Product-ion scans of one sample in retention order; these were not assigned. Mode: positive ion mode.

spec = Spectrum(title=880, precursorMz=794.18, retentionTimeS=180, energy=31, m_z=[783.04, 782.24, 776.78, 767.46, 755.74, 750.09, 749.35, 748.60, 747.92, 743.73, 732.26, 712.90, 706.62, 701.17, 691.25, 675.06, 674.20, 563.12, 546.28, 542.97, 528.18, 416.15], rel_int=[0.63, 0.99, 0.35, 0.19, 0.38, 0.25, 0.25, 0.22, 0.29, 0.20, 0.26, 1.00, 0.23, 0.22, 0.29, 0.27, 0.30, 0.37, 0.18, 0.22, 0.19, 0.18])

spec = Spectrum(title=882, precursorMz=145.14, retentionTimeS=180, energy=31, m_z=[127.04, 103.15, 99.07, 86.13, 85.09], rel_int=[0.55, 0.05, 0.05, 0.06, 1.00])

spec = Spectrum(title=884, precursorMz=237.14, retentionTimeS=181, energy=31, m_z=[220.06, 196.05, 195.07, 178.04], rel_int=[0.24, 0.09, 1.00, 0.20])

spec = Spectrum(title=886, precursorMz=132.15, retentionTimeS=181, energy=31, m_z=[86.21], rel_int=[1.00])

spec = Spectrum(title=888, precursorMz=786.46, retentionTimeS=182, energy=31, m_z=[774.76, 761.62, 760.88, 755.97, 755.31, 751.66, 747.99, 742.90, 741.94, 737.98, 737.38, 731.70, 728.52, 720.69, 705.10, 692.27, 691.20, 674.28, 673.31, 657.18, 563.15, 531.55], rel_int=[1.00, 0.95, 0.38, 0.20, 0.19, 0.26, 0.32, 0.28, 0.34, 0.40, 0.23, 0.21, 0.21, 0.33, 0.68, 0.16, 0.19, 0.30, 0.17, 0.17, 0.20, 0.18])

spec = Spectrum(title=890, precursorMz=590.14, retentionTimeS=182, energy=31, m_z=[582.09, 581.10, 576.90, 575.51, 570.97, 568.54, 566.65, 564.01, 563.25, 562.63, 561.23, 556.31, 548.64, 529.17, 528.15, 524.75, 515.33, 510.17, 500.18, 481.03, 245.08, 217.14], rel_int=[0.06, 0.26, 0.31, 0.05, 0.06, 0.05, 0.05, 0.04, 0.06, 0.09, 0.06, 1.00, 0.05, 0.18, 0.04, 0.08, 0.04, 0.04, 0.05, 0.05, 0.18, 0.10])

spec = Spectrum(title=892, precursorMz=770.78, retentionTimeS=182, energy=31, m_z=[746.10, 727.85, 726.59, 725.91, 724.47, 720.55, 719.69, 717.71, 716.95, 711.17, 707.63, 699.51, 694.24, 693.39, 687.45, 684.15, 664.51, 660.48, 649.60, 608.44, 599.85, 452.47], rel_int=[0.06, 0.04, 1.00, 0.12, 0.14, 0.08, 0.03, 0.11, 0.22, 0.03, 0.03, 0.05, 0.08, 0.47, 0.06, 0.07, 0.06, 0.03, 0.07, 0.10, 0.05, 0.03])

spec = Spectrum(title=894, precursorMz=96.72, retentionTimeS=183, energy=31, m_z=[79.10, 78.00, 70.25, 69.09, 67.17, 55.17], rel_int=[1.00, 0.06, 0.07, 0.94, 0.12, 0.44])

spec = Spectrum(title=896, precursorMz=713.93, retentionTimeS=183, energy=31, m_z=[701.53, 697.03, 688.00, 677.26, 676.55, 675.26, 674.56, 672.97, 663.78, 642.35, 523.56], rel_int=[0.05, 0.03, 0.03, 0.04, 0.03, 1.00, 0.03, 0.07, 0.07, 0.09, 0.04])

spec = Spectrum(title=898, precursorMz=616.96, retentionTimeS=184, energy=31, m_z=[609.35, 608.33, 594.04, 591.49, 590.12, 586.93, 585.79, 569.13, 511.32, 412.16, 395.25, 394.16, 305.83, 304.88], rel_int=[0.11, 0.70, 0.09, 0.11, 0.05, 0.06, 0.03, 0.07, 0.05, 0.05, 0.07, 0.04, 0.04, 1.00])

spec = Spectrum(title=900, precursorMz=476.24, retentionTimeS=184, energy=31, m_z=[459.20], rel_int=[1.00])

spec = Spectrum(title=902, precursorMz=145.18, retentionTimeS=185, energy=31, m_z=[127.06, 103.05, 99.16, 86.17, 85.11], rel_int=[0.54, 0.05, 0.04, 0.06, 1.00])

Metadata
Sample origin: Rattus norvegicus
Acquired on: Thermo Q Exactive Orbitrap
Material: brain tissue
Method: positive mode, reversed phase C18-PFP
Sample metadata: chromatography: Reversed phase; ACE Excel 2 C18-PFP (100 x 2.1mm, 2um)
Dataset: Cocaine administration and withdrawal
Accession: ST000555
